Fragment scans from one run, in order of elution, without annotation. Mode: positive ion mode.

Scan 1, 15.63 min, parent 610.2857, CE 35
peaks = [(592.226,3),(578.219,38),(561.225,3),(449.209,97),(448.234,54),(437.205,11),(436.287,9),(435.272,3),(414.201,3),(398.250,100),(397.228,52),(369.230,8),(368.164,5),(366.219,14),(365.201,7),(236.233,7),(196.156,6),(195.042,16)]

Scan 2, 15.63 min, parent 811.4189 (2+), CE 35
peaks = [(1222.542,6),(1166.523,5),(1165.534,14),(1164.462,7),(1066.454,6),(1065.523,4),(802.121,4),(793.728,11),(788.963,7),(788.284,14),(737.905,3),(736.925,100),(723.673,4),(722.840,12),(680.359,46),(667.025,4),(666.196,8)]

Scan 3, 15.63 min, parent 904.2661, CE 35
peaks = [(742.024,100),(612.929,8),(580.061,5),(470.175,6),(435.027,6),(308.081,45),(273.181,8)]

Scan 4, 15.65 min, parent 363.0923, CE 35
peaks = [(345.034,23),(327.015,100),(248.913,7),(230.981,72),(213.015,17),(127.096,18),(115.072,82),(109.149,5)]

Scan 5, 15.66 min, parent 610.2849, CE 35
peaks = [(593.340,4),(592.310,4),(578.241,37),(449.242,97),(448.249,45),(437.294,12),(436.253,9),(435.243,4),(398.274,100),(397.253,45),(369.234,10),(368.215,7),(366.237,14),(365.211,8),(237.283,4),(236.102,7),(224.205,3),(196.192,5),(195.146,15)]

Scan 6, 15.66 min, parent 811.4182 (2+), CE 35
peaks = [(1223.548,3),(1222.465,6),(1221.657,3),(1166.530,3),(1165.555,16),(1164.559,7),(1066.490,7),(1065.515,4),(793.654,9),(789.044,6),(788.282,14),(737.921,4),(736.934,100),(723.199,9),(681.328,4),(680.377,48),(666.666,9),(665.944,4)]

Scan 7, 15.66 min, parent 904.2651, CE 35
peaks = [(741.980,100),(612.906,9),(580.113,8),(470.067,7),(435.092,5),(308.176,42),(273.129,9)]

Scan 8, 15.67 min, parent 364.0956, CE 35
peaks = [(355.671,41),(345.897,29),(328.033,100),(324.826,3),(248.883,4),(232.095,42),(230.981,25),(214.103,11),(213.039,7),(186.096,3),(182.140,3),(128.028,5),(127.011,9),(115.081,53)]

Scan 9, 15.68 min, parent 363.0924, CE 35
peaks = [(344.900,31),(327.025,100),(248.994,5),(231.065,89),(213.127,17),(127.055,22),(115.094,99),(109.112,7),(105.052,3)]

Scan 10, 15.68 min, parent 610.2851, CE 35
peaks = [(578.247,36),(561.075,3),(449.185,98),(448.225,57),(437.210,16),(436.155,10),(398.237,100),(397.275,55),(369.222,9),(368.322,3),(366.329,16),(365.289,7),(337.232,4),(237.191,5),(236.217,7),(224.181,4),(196.194,7),(195.110,15)]

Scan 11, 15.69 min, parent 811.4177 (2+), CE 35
peaks = [(1223.706,3),(1222.611,8),(1221.580,3),(1166.549,5),(1165.494,17),(1164.552,8),(1066.471,7),(1065.481,5),(995.369,4),(802.273,3),(793.710,11),(789.084,8),(788.364,19),(737.479,29),(736.739,100),(727.798,3),(723.601,5),(722.816,12),(680.969,17),(680.228,48),(666.997,4),(666.183,14)]

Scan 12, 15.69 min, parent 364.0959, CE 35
peaks = [(346.762,14),(345.997,38),(332.892,4),(327.993,100),(318.303,3),(296.240,4),(249.054,5),(247.065,8),(231.936,51),(230.918,33),(214.054,10),(213.078,5),(186.190,6),(181.998,8),(128.145,5),(127.062,8),(119.977,5),(116.039,34),(115.030,56),(109.115,4)]

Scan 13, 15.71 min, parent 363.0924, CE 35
peaks = [(345.010,22),(327.044,100),(249.119,5),(230.923,76),(213.068,22),(145.174,3),(127.042,16),(115.045,85),(109.085,6)]

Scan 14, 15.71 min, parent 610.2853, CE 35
peaks = [(593.317,3),(592.299,5),(578.281,35),(577.530,5),(449.224,100),(448.228,49),(437.183,13),(436.153,7),(398.249,100),(397.222,48),(369.268,10),(368.178,6),(366.245,13),(365.245,9),(237.248,4),(236.251,7),(196.141,5),(195.069,16),(174.143,3)]

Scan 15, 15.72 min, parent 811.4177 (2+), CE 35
peaks = [(1222.505,11),(1166.512,5),(1165.566,18),(1164.667,10),(1066.447,7),(1065.491,3),(995.479,3),(802.039,4),(794.124,8),(793.359,6),(789.116,8),(788.383,13),(737.475,28),(736.744,100),(728.054,6),(723.523,3),(722.826,12),(680.894,12),(680.236,47),(667.011,7),(666.217,16)]

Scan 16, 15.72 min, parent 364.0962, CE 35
peaks = [(346.926,17),(345.935,42),(341.308,15),(328.020,100),(305.128,6),(250.010,5),(247.035,5),(231.984,44),(230.932,26),(214.054,11),(213.026,5),(182.142,8),(146.020,14),(128.073,5),(126.953,11),(120.149,4),(116.111,22),(115.086,51)]

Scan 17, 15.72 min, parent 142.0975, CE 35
peaks = [(135.121,3),(124.063,33),(113.978,17),(100.133,10),(98.029,100),(96.099,4)]

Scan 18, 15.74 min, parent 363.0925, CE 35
peaks = [(344.870,24),(327.022,100),(249.076,7),(231.016,80),(213.037,20),(127.112,17),(115.070,83),(109.070,7)]

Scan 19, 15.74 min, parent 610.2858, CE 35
peaks = [(593.338,3),(592.215,4),(578.249,31),(577.499,3),(449.291,97),(448.243,51),(437.252,12),(436.255,6),(398.214,100),(397.239,41),(369.227,11),(367.995,8),(366.295,11),(365.251,7),(237.253,6),(236.219,5),(196.064,7),(195.036,12)]

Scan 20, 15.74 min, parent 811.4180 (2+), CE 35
peaks = [(1222.601,7),(1166.555,6),(1165.533,14),(1164.651,9),(1066.440,8),(1065.401,3),(802.104,3),(793.750,11),(789.055,6),(788.341,13),(737.882,6),(736.896,100),(727.832,4),(722.888,13),(681.386,4),(680.493,42),(679.791,8),(666.353,12)]

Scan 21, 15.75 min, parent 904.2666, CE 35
peaks = [(775.112,6),(741.982,100),(613.073,10),(580.039,9),(470.135,8),(435.153,6),(308.156,52),(273.112,11)]

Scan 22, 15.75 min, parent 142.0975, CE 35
peaks = [(125.117,12),(114.064,16),(100.064,6),(97.976,100),(80.035,3)]

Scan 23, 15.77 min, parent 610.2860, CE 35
peaks = [(593.221,3),(592.164,4),(578.232,33),(449.237,93),(448.153,41),(437.167,9),(436.207,6),(435.136,3),(398.228,100),(397.219,45),(369.259,10),(368.261,4),(366.303,12),(365.232,7),(349.264,3),(237.247,4),(236.099,6),(196.161,5),(195.186,12),(174.149,3)]

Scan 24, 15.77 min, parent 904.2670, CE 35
peaks = [(885.935,3),(829.097,3),(775.161,4),(742.008,100),(613.070,9),(579.930,10),(470.033,8),(435.035,5),(308.130,50),(273.187,9)]

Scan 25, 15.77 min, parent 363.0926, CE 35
peaks = [(344.971,38),(327.020,100),(249.001,7),(230.991,73),(213.063,14),(127.136,16),(115.055,78),(109.057,4)]

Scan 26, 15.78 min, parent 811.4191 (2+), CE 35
peaks = [(1222.510,5),(1166.457,5),(1165.546,11),(1164.602,9),(1066.470,6),(1065.557,3),(802.029,3),(793.940,4),(793.268,3),(788.473,18),(736.954,100),(723.048,10),(681.002,12),(680.255,36),(666.226,12)]

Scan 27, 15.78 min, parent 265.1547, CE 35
peaks = [(248.173,100),(206.194,18),(177.032,78),(152.126,8),(114.105,12)]

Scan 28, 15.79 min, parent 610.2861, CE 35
peaks = [(593.333,5),(592.240,4),(578.274,34),(577.668,4),(449.207,100),(448.233,47),(437.233,14),(436.270,7),(435.504,4),(398.220,99),(397.227,49),(369.267,12),(368.254,7),(366.269,12),(365.291,7),(237.252,4),(236.186,7),(196.149,6),(195.062,14)]

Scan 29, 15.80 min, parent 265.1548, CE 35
peaks = [(248.139,100),(206.195,21),(177.090,86),(152.093,8),(115.067,9),(114.096,14),(89.076,7)]

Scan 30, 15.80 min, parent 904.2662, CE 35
peaks = [(774.924,5),(741.960,100),(613.015,8),(580.009,14),(470.153,5),(435.088,4),(341.170,3),(308.082,48),(273.274,8)]

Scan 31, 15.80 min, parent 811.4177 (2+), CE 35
peaks = [(1222.513,10),(1166.508,6),(1165.498,20),(1164.477,10),(1066.494,7),(1065.482,4),(995.472,6),(794.035,11),(793.292,5),(788.481,24),(737.451,37),(736.744,100),(728.526,6),(727.847,4),(723.503,5),(722.813,17),(680.982,20),(680.209,60),(666.901,5),(666.187,17),(308.200,3)]

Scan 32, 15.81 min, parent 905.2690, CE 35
peaks = [(830.165,3),(776.041,6),(742.991,100),(741.996,29),(614.082,8),(612.878,4),(581.066,8),(580.015,7),(471.172,4),(470.062,5),(436.136,3),(434.968,5),(309.204,16),(308.124,45),(274.168,5),(273.118,9)]

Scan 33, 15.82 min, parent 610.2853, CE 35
peaks = [(578.356,30),(577.714,5),(449.229,100),(448.201,48),(437.232,13),(436.193,8),(398.274,91),(397.212,43),(369.294,11),(368.267,5),(366.230,14),(365.276,7),(237.224,3),(236.195,7),(196.157,7),(195.073,13)]

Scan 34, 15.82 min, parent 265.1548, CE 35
peaks = [(248.127,100),(206.125,21),(177.084,82),(152.124,8),(115.144,9),(114.086,13),(89.089,6)]

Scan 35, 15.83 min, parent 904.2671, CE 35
peaks = [(774.983,7),(742.024,100),(612.919,10),(579.962,14),(574.086,4),(470.091,7),(434.828,6),(308.166,52),(273.162,10)]

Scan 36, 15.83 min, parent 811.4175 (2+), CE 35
peaks = [(1222.478,7),(1221.522,3),(1166.535,6),(1165.510,20),(1164.473,9),(1066.462,7),(1065.452,6),(802.200,4),(793.720,12),(788.528,26),(737.408,40),(736.731,100),(727.966,8),(722.922,18),(680.446,50),(679.786,15),(666.462,12)]

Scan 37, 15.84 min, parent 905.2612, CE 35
peaks = [(775.943,4),(774.915,5),(743.101,63),(742.015,100),(614.105,4),(612.878,12),(597.064,3),(580.950,7),(580.023,13),(574.112,4),(470.057,12),(465.166,4),(435.083,7),(341.117,6),(309.134,11),(308.156,60),(274.183,4),(273.080,14)]

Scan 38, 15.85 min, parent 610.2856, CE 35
peaks = [(592.388,4),(578.227,40),(449.226,100),(448.208,47),(437.249,13),(436.143,6),(398.239,99),(397.237,54),(369.250,9),(368.254,7),(366.243,15),(365.328,8),(337.175,3),(237.248,4),(236.226,8),(196.163,5),(195.067,15),(174.150,3)]

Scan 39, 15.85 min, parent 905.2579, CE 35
peaks = [(886.227,5),(774.911,9),(772.928,7),(759.056,8),(743.158,72),(742.138,100),(741.504,8),(626.993,6),(612.861,9),(610.649,10),(597.078,11),(581.151,16),(579.996,13),(574.137,5),(470.104,9),(465.093,19),(435.117,18),(412.104,5),(309.176,15),(308.080,64),(303.147,13),(273.205,10)]

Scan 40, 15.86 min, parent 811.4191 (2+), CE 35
peaks = [(1222.496,9),(1221.501,4),(1166.441,5),(1165.493,17),(1164.447,7),(1066.484,6),(1065.519,6),(995.409,3),(794.542,3),(793.652,9),(789.064,8),(788.326,12),(737.538,21),(736.818,100),(728.416,5),(723.000,12),(681.076,11),(680.296,53),(666.927,4),(666.182,11)]

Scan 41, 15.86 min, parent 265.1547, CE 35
peaks = [(248.150,100),(206.126,24),(177.050,88),(152.136,8),(115.131,9),(114.137,14),(98.062,4)]

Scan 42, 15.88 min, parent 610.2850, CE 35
peaks = [(593.314,5),(592.318,3),(578.257,32),(577.602,5),(449.223,100),(448.229,46),(437.190,15),(436.190,7),(398.262,93),(397.279,45),(369.331,9),(368.250,6),(366.227,14),(365.325,7),(237.143,4),(236.125,8),(224.105,4),(196.073,6),(195.048,14)]

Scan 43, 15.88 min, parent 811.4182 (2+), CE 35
peaks = [(1222.503,8),(1221.424,4),(1166.574,7),(1165.554,18),(1164.577,9),(1066.378,10),(1065.367,4),(794.038,6),(793.284,6),(788.525,24),(737.484,37),(736.750,100),(727.818,4),(723.448,3),(722.782,15),(681.096,18),(680.233,46),(667.061,3),(666.262,15)]

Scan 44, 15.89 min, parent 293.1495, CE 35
peaks = [(275.093,28),(257.287,4),(247.089,12),(230.062,67),(193.169,5),(173.058,4),(155.181,4),(147.048,100),(129.147,11)]

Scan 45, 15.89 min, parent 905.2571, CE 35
peaks = [(886.842,7),(886.011,13),(874.667,8),(775.953,8),(772.883,16),(743.042,56),(742.175,100),(626.838,17),(613.975,7),(610.854,14),(597.066,29),(580.042,12),(574.364,9),(469.985,10),(464.946,27),(460.144,8),(435.055,58),(345.162,11),(309.066,9),(308.058,83),(303.155,16),(273.126,26)]

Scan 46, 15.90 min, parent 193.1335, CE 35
peaks = [(176.132,100)]

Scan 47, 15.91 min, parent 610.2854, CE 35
peaks = [(593.342,4),(592.381,3),(578.299,35),(577.401,3),(449.224,100),(448.206,43),(437.174,13),(436.214,7),(435.206,4),(398.274,99),(397.256,46),(369.270,8),(368.216,6),(366.216,11),(365.282,8),(337.240,3),(237.153,4),(236.207,6),(196.156,6),(195.111,15)]

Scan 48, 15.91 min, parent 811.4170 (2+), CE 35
peaks = [(1222.513,7),(1166.484,5),(1165.524,15),(1164.466,7),(1066.504,7),(1065.554,3),(801.966,4),(794.057,4),(793.373,4),(788.506,21),(737.925,4),(736.950,100),(727.823,3),(723.649,4),(722.850,8),(681.032,11),(680.299,44),(667.171,4),(666.245,11)]

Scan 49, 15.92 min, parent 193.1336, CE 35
peaks = [(176.136,100)]

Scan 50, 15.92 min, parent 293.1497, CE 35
peaks = [(275.086,24),(257.124,3),(247.006,13),(230.113,56),(193.171,7),(173.170,4),(147.074,100),(130.080,8),(129.085,13)]

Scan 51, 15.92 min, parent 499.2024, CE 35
peaks = [(490.875,46),(482.220,24),(481.360,100),(463.068,29),(461.843,59),(458.270,37),(456.475,21),(455.544,34),(446.733,23),(441.358,19),(428.166,20),(404.769,41),(372.869,62),(342.293,16),(337.307,88),(336.297,39),(326.878,17),(319.238,85),(313.347,97),(200.134,41),(194.064,19),(176.182,17)]

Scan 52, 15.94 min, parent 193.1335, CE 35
peaks = [(176.094,100)]

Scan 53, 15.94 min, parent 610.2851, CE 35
peaks = [(593.210,4),(592.340,4),(578.321,31),(449.173,90),(448.155,51),(437.164,10),(436.152,8),(398.256,100),(397.236,46),(369.288,10),(368.207,3),(366.295,13),(365.250,7),(237.226,4),(236.208,5),(196.168,5),(195.064,12)]

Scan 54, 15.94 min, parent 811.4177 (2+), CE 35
peaks = [(1222.534,8),(1166.669,6),(1165.545,18),(1164.565,8),(1066.461,6),(995.361,4),(793.628,12),(788.629,21),(737.946,5),(737.043,100),(736.422,23),(728.124,5),(723.225,15),(681.333,4),(680.366,62),(666.552,13),(665.901,4)]

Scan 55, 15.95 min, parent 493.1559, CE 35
peaks = [(474.959,90),(457.049,100),(439.006,16),(421.046,18),(409.010,8),(379.073,9),(373.121,7),(355.091,21)]

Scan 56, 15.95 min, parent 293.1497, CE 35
peaks = [(275.220,36),(257.158,4),(247.095,11),(230.099,57),(193.248,23),(173.098,5),(147.090,100),(130.171,9),(129.134,14),(126.039,4)]

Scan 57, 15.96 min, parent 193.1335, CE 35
peaks = [(176.118,100)]

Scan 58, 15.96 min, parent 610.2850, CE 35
peaks = [(593.218,4),(592.314,5),(578.225,31),(577.559,4),(561.258,3),(449.194,100),(448.173,48),(437.199,12),(436.151,4),(435.187,5),(398.259,100),(397.267,54),(369.312,10),(368.239,6),(366.293,10),(365.234,9),(349.315,3),(236.251,7),(196.154,5),(194.991,16)]

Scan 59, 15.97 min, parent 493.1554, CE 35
peaks = [(474.989,89),(457.067,100),(439.114,18),(421.001,18),(409.080,8),(379.105,8),(373.069,6),(355.035,20)]

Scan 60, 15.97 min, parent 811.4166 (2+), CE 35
peaks = [(1222.537,8),(1221.609,3),(1166.482,7),(1165.525,20),(1164.473,8),(1067.454,3),(1066.362,6),(1065.380,4),(995.413,4),(801.915,3),(794.035,6),(793.317,3),(788.513,25),(737.475,25),(736.774,100),(728.107,6),(723.600,4),(722.848,11),(681.003,16),(680.219,52),(667.108,4),(666.234,13)]

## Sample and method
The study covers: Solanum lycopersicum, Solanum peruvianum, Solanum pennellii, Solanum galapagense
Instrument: LTQ-FT (Thermo Fisher Scientific)
Run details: organism: Solanum lycopersicum; cultivar: Micro-Tom; tissue: fruit
Dataset: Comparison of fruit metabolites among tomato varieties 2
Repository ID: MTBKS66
